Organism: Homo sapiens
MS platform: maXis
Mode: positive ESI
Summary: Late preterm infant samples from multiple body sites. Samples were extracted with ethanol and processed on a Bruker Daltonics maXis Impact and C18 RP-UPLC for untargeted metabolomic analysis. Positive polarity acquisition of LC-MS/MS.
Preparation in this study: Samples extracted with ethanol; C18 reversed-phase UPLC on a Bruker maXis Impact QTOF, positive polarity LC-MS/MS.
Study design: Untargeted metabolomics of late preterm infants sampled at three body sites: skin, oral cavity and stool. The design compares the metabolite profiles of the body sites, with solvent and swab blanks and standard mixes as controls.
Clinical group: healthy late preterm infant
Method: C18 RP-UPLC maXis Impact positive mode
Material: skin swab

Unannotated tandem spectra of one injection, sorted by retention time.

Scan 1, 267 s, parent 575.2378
337.1134 [10000]  261.1159 [3386]  338.1163 [2065]  365.1456 [1005]  262.1196 [635]
339.1165 [294]  335.1926 [270]  366.1496 [195]

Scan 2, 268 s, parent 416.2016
149.0637 [10000]  150.0675 [1725]  105.0354 [1355]  233.1049 [714]  107.0880 [540]
89.0604 [395]  194.0967 [374]  414.2415 [370]  145.0578 [340]

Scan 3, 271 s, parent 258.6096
105.0356 [10000]  215.0282 [5015]  163.0794 [4001]  197.0169 [3655]  179.0054 [1796]
106.0383 [870]  160.9950 [662]  164.0819 [613]  216.0321 [476]  95.0500 [430]
211.0333 [388]  229.0438 [303]  133.0190 [272]  198.0218 [249]  233.0394 [247]
191.0642 [215]  77.0397 [211]  151.0318 [195]  180.0105 [187]  131.0052 [173]
193.0195 [171]  149.0161 [168]

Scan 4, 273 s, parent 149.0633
105.0367 [10000]  95.0498 [2128]  77.0404 [1691]  149.0608 [1199]  106.0384 [523]

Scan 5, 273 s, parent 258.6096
105.0359 [10000]  215.0282 [5117]  163.0784 [3955]  197.0167 [2639]  179.0058 [1643]
106.0396 [1061]  164.0826 [763]  160.9945 [510]  95.0509 [466]  216.0288 [365]
233.0392 [257]  198.0186 [237]  211.0331 [223]  209.0722 [207]  229.0446 [200]
77.0401 [181]  107.0414 [178]  151.0291 [175]  193.0212 [155]  191.0646 [153]
133.0201 [146]  180.0070 [130]

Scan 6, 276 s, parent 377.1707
258.1075 [10000]  215.0286 [6309]  295.0931 [4836]  197.0173 [3779]  313.1034 [2917]
197.0879 [2539]  179.0066 [1754]  105.0354 [1710]  206.0935 [1270]  209.0733 [1026]
191.0634 [943]  145.0734 [836]  160.9952 [809]  296.0959 [745]  277.0829 [730]
259.1108 [690]  216.0309 [545]  233.0395 [475]  255.0595 [475]  314.1070 [405]
198.0218 [355]  289.1408 [303]

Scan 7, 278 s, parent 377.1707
258.1075 [10000]  215.0287 [6689]  295.0920 [4600]  197.0172 [3862]  313.1034 [2751]
197.0876 [1893]  179.0054 [1786]  105.0352 [1605]  209.0738 [1272]  191.0636 [1132]
160.9946 [967]  206.0925 [886]  277.0819 [879]  145.0735 [709]  163.0800 [597]
314.1087 [588]  233.0400 [545]  259.1096 [496]  216.0315 [491]  296.0974 [444]
207.0622 [404]  198.0206 [400]

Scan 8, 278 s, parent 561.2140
323.0877 [10000]  341.0994 [7588]  313.1034 [5327]  295.0916 [4246]  215.0279 [3105]
197.0162 [2231]  324.0906 [1586]  342.1017 [1226]  261.1189 [1146]  314.1039 [933]
255.0615 [910]  179.0041 [752]  277.0821 [572]  515.2128 [453]  296.0956 [412]
237.0493 [399]  321.1740 [385]  216.0346 [381]  262.1187 [375]  323.1867 [320]
325.0930 [320]  267.1654 [266]

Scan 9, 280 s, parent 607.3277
387.2149 [10000]  369.2034 [4299]  388.2180 [2147]  366.1467 [1533]  365.1438 [1107]
351.1916 [828]  287.1241 [803]  370.2056 [713]  607.3237 [690]  247.0915 [627]
261.1161 [585]  367.1498 [518]  269.1117 [435]  262.1173 [391]  389.2242 [251]
229.0780 [210]  288.1272 [181]  367.2158 [179]  371.1988 [178]  273.1076 [164]
367.1819 [163]  333.1833 [153]

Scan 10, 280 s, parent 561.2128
323.0869 [10000]  341.0966 [8696]  295.0957 [4614]  313.1046 [4282]  197.0160 [3040]
215.0279 [2849]  261.1134 [2396]  353.2382 [1576]  314.1044 [1482]  324.0934 [1438]
323.1901 [839]  255.0589 [757]  296.1012 [744]  321.1747 [744]  321.2117 [643]
179.0033 [637]  387.2192 [561]  233.0440 [523]  342.1003 [523]  327.1508 [517]
515.1981 [517]  559.3149 [517]

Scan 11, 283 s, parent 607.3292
387.2137 [10000]  369.2039 [8940]  366.1487 [2908]  365.1442 [2214]  370.2079 [2144]
388.2187 [1731]  261.1158 [1643]  367.1495 [1081]  247.0911 [1066]  351.1920 [914]
229.0815 [717]  607.3234 [695]  287.1223 [453]  367.2013 [453]  269.1132 [451]
262.1216 [445]  389.2162 [372]  333.1828 [352]  352.1913 [352]  605.3979 [317]
369.1020 [305]  385.1984 [293]

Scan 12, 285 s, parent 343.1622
163.0792 [10000]  105.0353 [8306]  164.0835 [1172]  149.0623 [1025]  215.0283 [983]
197.0155 [701]  191.1139 [495]  285.0674 [489]  136.1138 [483]

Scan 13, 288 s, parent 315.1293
149.0625 [10000]  105.0351 [3188]  150.0661 [1154]  215.0258 [256]  245.0775 [200]
106.0402 [194]

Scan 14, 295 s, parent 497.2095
261.1150 [10000]  497.2101 [2644]  437.1865 [1783]  377.1684 [1576]  262.1186 [953]
175.1162 [917]  285.0705 [914]  438.1904 [878]  235.1369 [742]  215.0304 [698]
259.0995 [698]  495.3499 [602]  317.1424 [594]  267.0581 [562]  135.1200 [447]
495.2665 [351]  378.1658 [347]  133.1046 [331]  160.9960 [327]  117.0690 [311]

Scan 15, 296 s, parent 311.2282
149.0629 [10000]  105.0351 [3625]  215.0287 [1034]  197.0191 [820]  293.2207 [814]
151.1122 [778]  131.0864 [760]  309.2564 [754]  235.0919 [743]  150.9875 [641]
109.1035 [630]  217.0809 [618]  95.0851 [594]  125.0606 [558]  193.1281 [553]
81.0697 [535]  145.1011 [535]  147.1189 [535]  149.0322 [529]  209.0660 [499]
99.0811 [469]  211.1445 [469]

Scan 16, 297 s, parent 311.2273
149.0624 [10000]  105.0351 [6240]  235.0908 [1560]  95.0518 [888]  293.2123 [786]
309.2566 [780]  95.0872 [704]  133.1064 [634]  275.2027 [634]  197.0160 [628]
147.1197 [590]  97.0671 [583]  137.0973 [539]  109.0688 [533]  215.0282 [520]

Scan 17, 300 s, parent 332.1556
149.0627 [10000]  105.0350 [2483]  140.0170 [1203]  150.0665 [906]  177.0320 [651]
215.0239 [186]  106.0367 [161]  197.0187 [136]  276.2096 [126]  141.0226 [117]
95.0519 [116]  149.1003 [113]

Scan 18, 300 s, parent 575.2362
337.1114 [10000]  261.1151 [5835]  338.1132 [1730]  365.1413 [1465]  262.1169 [1017]
366.1445 [404]  339.1176 [275]  263.1205 [207]  335.1927 [173]  247.0867 [161]
573.3723 [161]  259.0984 [151]  177.0365 [147]  573.2990 [115]  229.0790 [111]
233.0861 [107]  363.1847 [107]  332.1071 [103]  285.1137 [100]  521.3243 [100]

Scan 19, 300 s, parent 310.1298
166.9598 [10000]  116.0185 [3564]  118.0336 [2170]  184.9700 [1032]  100.0235 [817]
71.0127 [775]  167.9622 [302]  168.9567 [276]  107.0850 [265]  86.9901 [239]
179.9928 [231]  133.1049 [207]  205.1289 [196]  149.1024 [187]  123.0847 [185]
175.1140 [185]  235.0962 [185]  214.1781 [183]  105.0314 [177]  198.0015 [177]
117.0192 [175]  165.0977 [170]

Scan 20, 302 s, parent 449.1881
449.1857 [10000]  333.1008 [2131]  447.2915 [534]  334.1044 [506]  233.0807 [313]
447.2366 [228]  247.0902 [195]  215.0296 [191]  149.0630 [186]  105.0377 [162]
227.1303 [146]  261.1118 [146]  139.1117 [139]

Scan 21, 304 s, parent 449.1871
449.1851 [10000]  333.1008 [2001]  229.0747 [581]  447.2737 [573]  334.1003 [461]
233.0850 [441]  261.1154 [371]  247.0925 [333]  447.2075 [269]  215.0261 [251]
139.0511 [242]

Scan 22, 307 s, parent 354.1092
354.1099 [10000]  215.0290 [4907]  105.0360 [4286]  352.2225 [3720]  197.0158 [3423]
151.1141 [2048]

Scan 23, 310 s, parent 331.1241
149.0620 [10000]  165.0581 [3110]  121.0305 [2808]  105.0350 [1895]  150.0651 [748]
166.0611 [326]  122.0322 [256]  106.0390 [204]  95.0512 [202]  177.0446 [148]
109.0726 [126]

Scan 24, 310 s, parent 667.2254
353.1062 [10000]  337.1100 [4895]  354.1093 [1901]  338.1154 [874]  353.2328 [398]
622.0359 [370]  355.1147 [309]  339.1164 [230]  665.3412 [195]  335.1892 [174]
665.4139 [168]  261.1233 [162]  351.1930 [158]  337.0548 [149]  353.1815 [147]

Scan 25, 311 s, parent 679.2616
365.1422 [10000]  337.1100 [6108]  353.1073 [2380]  366.1446 [2007]  338.1128 [1039]
367.1480 [559]  367.1199 [450]  351.2212 [333]  339.1106 [305]  387.2122 [297]
349.2103 [240]  243.1069 [229]

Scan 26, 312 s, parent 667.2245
353.1053 [10000]  337.1116 [9243]  354.1078 [1886]  338.1152 [1672]  622.0355 [332]
335.2264 [257]  339.1171 [233]  355.1049 [233]  337.2002 [173]  335.1950 [159]
353.1989 [149]  351.2190 [144]  371.2221 [142]  609.2647 [142]  664.4388 [142]
455.2055 [134]

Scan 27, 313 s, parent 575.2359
337.1111 [10000]  261.1149 [6411]  338.1124 [1693]  365.1424 [1528]  262.1178 [797]
335.2265 [599]  366.1440 [502]  339.1139 [458]  233.0819 [338]  353.1050 [323]
337.0402 [270]  415.0840 [202]  201.1310 [181]  573.3462 [181]  219.1392 [171]
573.3090 [169]

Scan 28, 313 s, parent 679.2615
353.1049 [10000]  365.1439 [4929]  337.1121 [2186]  366.1442 [1393]  354.1094 [1022]
338.1137 [440]  335.2235 [397]  367.1507 [259]  367.1262 [231]  349.1971 [200]
351.1882 [180]  351.2206 [180]  677.3881 [154]  149.0607 [141]  369.1993 [141]
353.0194 [140]  365.2059 [135]  335.1842 [126]  367.1958 [126]  368.1575 [118]

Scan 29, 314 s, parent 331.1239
149.0624 [10000]  165.0579 [5117]  105.0352 [2502]  121.0300 [2303]  150.0666 [781]
166.0600 [402]  122.0328 [225]  106.0376 [215]  215.0273 [213]  95.0496 [105]

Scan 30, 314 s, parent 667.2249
353.1060 [10000]  337.1098 [7988]  354.1089 [2050]  338.1126 [1627]  335.2269 [818]
609.2552 [464]  355.1096 [303]  227.1482 [201]  622.0378 [181]  339.1202 [160]
489.2185 [160]  287.1740 [159]  549.2357 [146]  143.0742 [139]  353.2348 [135]
550.2474 [121]  336.2261 [117]  369.1944 [108]  429.1996 [105]  337.2006 [101]
338.0604 [101]

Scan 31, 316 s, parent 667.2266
337.1097 [10000]  609.2628 [8545]  353.1048 [8120]  549.2406 [3435]  227.1473 [3130]
489.2169 [1808]  354.1061 [1740]  338.1150 [1583]  169.1031 [1553]  610.2604 [1136]
287.1650 [923]  429.1909 [911]  550.2433 [768]  351.1843 [663]  369.1656 [663]
245.1570 [573]  209.1383 [538]  335.2261 [525]  143.0894 [512]  622.0259 [503]
467.2338 [464]  665.3438 [434]

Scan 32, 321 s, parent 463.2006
463.2006 [10000]  347.1162 [2054]  233.0813 [652]  348.1197 [357]  461.2592 [355]
461.2892 [338]  149.0616 [288]  243.0938 [235]  227.1333 [189]

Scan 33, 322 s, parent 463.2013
463.2008 [10000]  347.1161 [1230]  243.0871 [793]  233.0831 [400]  461.2967 [297]
347.0691 [199]

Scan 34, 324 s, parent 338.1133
338.1140 [10000]  336.2263 [6814]  237.0656 [5716]  105.0706 [5193]  201.0458 [3214]
168.1423 [3160]  335.2239 [3049]  215.0266 [2858]  152.9410 [2719]  219.0613 [2555]
135.0891 [2500]  223.2206 [2281]  269.1420 [2281]  207.0392 [2170]

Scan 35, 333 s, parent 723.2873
409.1670 [10000]  410.1692 [2507]  337.1122 [2178]  338.1081 [540]  184.0782 [416]
335.2223 [374]  411.1845 [367]  409.0974 [301]  353.2062 [270]  721.4225 [246]

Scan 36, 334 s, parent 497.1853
497.1832 [10000]  261.1119 [3821]  215.0241 [1089]  277.0716 [1032]  129.0540 [521]
233.0811 [485]  495.2722 [469]  262.1187 [459]

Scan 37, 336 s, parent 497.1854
497.1844 [10000]  261.1147 [2128]  233.0822 [965]  381.0960 [776]  262.1136 [332]
285.0699 [301]  105.0336 [261]  89.0602 [222]  495.3008 [214]  149.0606 [207]
277.0680 [204]  215.0277 [201]

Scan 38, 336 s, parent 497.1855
497.1847 [10000]  261.1116 [1508]  381.0978 [994]  233.0813 [881]  215.0267 [459]
382.1006 [389]  283.1790 [222]  89.0601 [212]  234.0835 [208]  277.0706 [159]
495.2513 [152]  197.0197 [148]

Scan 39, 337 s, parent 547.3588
337.1098 [10000]  338.1101 [1713]  125.0980 [1556]  233.0812 [1493]  545.3638 [1326]
261.1108 [867]  189.1161 [776]  387.2422 [731]  307.0988 [699]  143.1084 [543]
245.1434 [536]  359.2450 [487]  369.2306 [477]  475.3053 [473]  227.1316 [463]
431.2779 [463]  234.0869 [453]  217.1452 [397]  97.1032 [393]  335.2307 [393]
529.3521 [386]  339.0794 [362]

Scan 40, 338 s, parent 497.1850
497.1846 [10000]  381.0990 [1494]  233.0823 [1489]  261.1130 [790]  234.0872 [246]
382.1006 [212]  157.0860 [183]  285.0666 [177]  215.0240 [163]  233.0419 [161]
305.1024 [161]  494.2853 [148]  255.1071 [113]  383.1016 [112]  151.1129 [101]
149.0651 [98]

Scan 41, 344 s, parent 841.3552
841.3565 [10000]  781.3330 [3135]  782.3394 [1676]  721.3102 [1595]  661.2831 [768]
339.2007 [735]  722.3177 [543]  279.1765 [481]  783.3404 [428]  541.2455 [426]
601.2736 [380]  662.2920 [227]  340.2036 [193]  399.2214 [183]  481.2289 [179]
409.1707 [162]  280.1801 [151]  337.1063 [142]

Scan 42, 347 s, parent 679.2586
365.1396 [10000]  337.1077 [4524]  366.1454 [1587]  338.1133 [1172]  437.1982 [865]
438.1985 [670]  367.1463 [384]  365.2476 [266]  677.3860 [255]  677.4419 [243]
337.2365 [230]  369.1741 [225]  367.2195 [221]  243.1020 [219]  388.1980 [195]
123.0425 [193]  213.1142 [185]  227.1245 [178]

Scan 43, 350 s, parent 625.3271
622.0344 [10000]  623.0363 [2573]  540.0106 [1196]  625.3254 [496]  558.0183 [477]
477.9927 [427]  475.9974 [334]  541.0153 [257]  455.9905 [254]  393.9755 [210]
413.9781 [176]  331.9571 [157]  415.9758 [157]  437.2220 [134]  351.9655 [116]
559.0225 [107]

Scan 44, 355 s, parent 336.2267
336.2303 [10000]  215.0255 [8803]  149.0611 [6965]  179.0093 [5222]  105.0330 [5074]
89.0242 [4975]  285.0695 [4676]  197.0150 [3880]  107.0855 [3831]

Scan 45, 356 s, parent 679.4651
679.4641 [10000]  365.1393 [6997]  337.1078 [3674]  366.1429 [1848]  363.1266 [565]
677.4486 [514]  338.1151 [409]  335.2240 [360]  369.1999 [300]  365.2287 [190]
367.1574 [179]  341.1985 [163]  364.1265 [163]  263.0833 [139]  387.1732 [137]
363.2064 [128]  677.3423 [125]  163.0756 [121]  367.2134 [121]  366.0828 [116]
245.0498 [115]

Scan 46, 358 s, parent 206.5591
105.0343 [10000]  197.0137 [7109]  179.0050 [4429]  95.0501 [2844]  160.9939 [2224]
77.0385 [1761]  150.9848 [1586]  168.9979 [907]  184.0049 [887]  198.0171 [724]
56.9647 [711]  106.0398 [607]  96.0534 [541]

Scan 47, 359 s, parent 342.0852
105.0341 [10000]  149.0608 [7690]  283.0280 [2893]  239.0024 [2360]  150.9846 [2047]
212.9872 [1956]  195.0124 [1263]  106.0378 [949]  168.9949 [820]  150.0633 [757]
230.9964 [756]  265.0127 [667]  163.0769 [623]  95.0490 [556]  177.0011 [545]
194.9763 [484]  220.9919 [420]  240.0057 [342]  285.0292 [317]  77.0385 [289]
164.9981 [283]  257.0121 [242]

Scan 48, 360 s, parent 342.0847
105.0339 [10000]  149.0606 [7104]  283.0287 [2091]  239.0018 [2061]  150.9851 [1978]
212.9858 [1874]  195.0128 [1202]  168.9959 [1065]  106.0375 [722]  95.0493 [649]
230.9953 [632]  150.0639 [619]  265.0133 [503]  163.0758 [461]  177.0026 [450]
220.9913 [370]  151.9883 [293]  257.0108 [271]  194.9754 [266]  77.0388 [259]
267.0118 [246]  284.0317 [228]

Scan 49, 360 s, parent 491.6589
334.0990 [10000]  149.0608 [5278]  105.0338 [2939]  475.1100 [2878]  335.1019 [1256]
371.0832 [1216]  215.0249 [1042]  389.0939 [925]  285.0669 [833]  476.1130 [792]
197.0143 [656]  267.0563 [598]  150.0642 [555]  345.0678 [367]  179.0033 [339]
273.0804 [299]  106.0373 [267]  372.0862 [254]  336.0956 [228]  390.0970 [200]
477.1151 [185]  160.9925 [158]

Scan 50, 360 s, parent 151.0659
105.0356 [10000]  95.0492 [3191]  77.0385 [2053]  149.0606 [1812]  106.0386 [1633]
96.0527 [370]  78.0423 [188]

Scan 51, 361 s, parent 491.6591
334.0988 [10000]  149.0608 [5884]  105.0337 [3281]  475.1101 [3042]  371.0834 [1262]
335.1016 [1212]  215.0246 [1097]  389.0935 [983]  285.0670 [881]  476.1135 [789]
197.0140 [679]  267.0565 [633]  150.0641 [532]  179.0031 [394]  345.0680 [350]
273.0798 [257]  372.0870 [243]  106.0372 [232]  336.0968 [231]  390.0966 [194]
477.1152 [176]  160.9923 [172]

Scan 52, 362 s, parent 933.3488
619.2290 [10000]  620.2324 [3518]  621.2316 [1101]  637.2382 [1064]  469.0507 [768]
638.2407 [418]  622.2308 [239]  623.2245 [172]  470.0537 [147]  451.0412 [143]
639.2433 [124]  660.2560 [109]

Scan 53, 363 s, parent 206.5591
105.0327 [10000]  197.0128 [9937]  179.0026 [4067]  160.9919 [2766]  198.0159 [1544]
150.9841 [1335]  77.0384 [1239]  95.0472 [1038]  56.9657 [969]  168.9975 [925]
199.0456 [864]

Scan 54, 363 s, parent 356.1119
149.0605 [10000]  105.0337 [4341]  119.0500 [1381]  215.0249 [1285]  197.0143 [868]
179.0043 [806]  311.0839 [768]  285.0669 [682]  150.0620 [497]  267.0592 [375]
106.0396 [237]  312.0917 [233]  160.9912 [228]  216.0297 [211]  95.0485 [208]
293.0669 [162]  145.0193 [158]

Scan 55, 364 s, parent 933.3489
619.2288 [10000]  620.2321 [3435]  621.2305 [1108]  637.2390 [1051]  469.0508 [822]
669.3350 [739]  373.2293 [496]  638.2423 [381]  622.2325 [254]  670.3419 [245]
671.4816 [177]  470.0538 [176]  623.2266 [172]  451.0407 [166]  391.2374 [158]
621.3749 [144]  639.2397 [140]

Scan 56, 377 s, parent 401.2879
401.2897 [10000]  149.0620 [762]  399.3060 [427]  373.2323 [313]  105.0336 [294]
215.0160 [288]  399.0832 [286]  197.0130 [266]  113.0723 [247]  159.0760 [238]
399.2624 [216]  147.0491 [211]

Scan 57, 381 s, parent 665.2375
351.1222 [10000]  337.1053 [7739]  352.1250 [2433]  338.1093 [1538]  353.1310 [336]
663.4203 [271]  339.1122 [209]  371.2119 [182]  335.1221 [102]

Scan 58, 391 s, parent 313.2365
149.0598 [10000]  105.0337 [3308]  313.2369 [1921]  150.0643 [974]  106.0396 [161]
125.0618 [151]  81.0692 [144]  167.0728 [123]  135.1146 [114]

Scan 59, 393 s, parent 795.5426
795.5455 [10000]  793.4754 [489]  792.4161 [343]  451.2262 [338]  792.4605 [324]
177.1165 [300]  365.1347 [296]  793.9828 [284]  469.2805 [229]  792.9400 [219]
395.2943 [210]  793.4165 [203]  450.2747 [195]  437.0889 [188]

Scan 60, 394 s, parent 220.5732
215.0229 [10000]  105.0340 [7222]  197.0127 [6602]  150.9831 [3052]  179.0034 [2832]
168.9944 [1631]  95.0494 [1562]  160.9877 [1108]  106.0364 [1071]  216.0225 [722]
132.9738 [691]  77.0386 [654]  56.9661 [635]  202.0253 [598]  116.9992 [573]
180.0087 [517]

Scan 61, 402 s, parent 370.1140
105.0330 [10000]  163.0753 [5024]  253.0149 [735]  106.0368 [618]  209.0264 [548]
164.0797 [409]  95.0483 [356]  311.0568 [329]  293.0339 [324]  357.0392 [307]
168.9976 [282]  150.9837 [275]  317.0109 [221]  191.0041 [211]  77.0387 [189]
212.9826 [180]  295.0307 [179]  254.0207 [171]  235.0041 [157]  339.0315 [151]
255.0128 [147]  359.0464 [142]

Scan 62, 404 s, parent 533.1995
163.0752 [10000]  362.1271 [9688]  503.1369 [9688]  105.0328 [8867]  399.1110 [6396]
521.1481 [3689]  301.1088 [3530]  504.1413 [3027]  381.1010 [1813]  215.0227 [1556]
400.1143 [1372]  363.1298 [1294]  164.0783 [1096]  522.1516 [1089]  197.0126 [1000]
106.0359 [782]  505.1414 [632]  179.0012 [582]  359.0805 [500]  240.0912 [495]
313.0950 [422]  319.0494 [415]

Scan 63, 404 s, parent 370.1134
105.0331 [10000]  163.0758 [3882]  106.0359 [762]  253.0146 [735]  164.0797 [479]
95.0492 [361]  209.0275 [299]  311.0557 [257]  212.9839 [253]  150.9826 [237]
317.0128 [233]  77.0374 [202]  293.0339 [195]  237.0062 [192]  357.0427 [186]
368.1480 [182]  181.0175 [168]  295.0408 [163]  367.1451 [160]  104.9986 [122]
145.0631 [102]
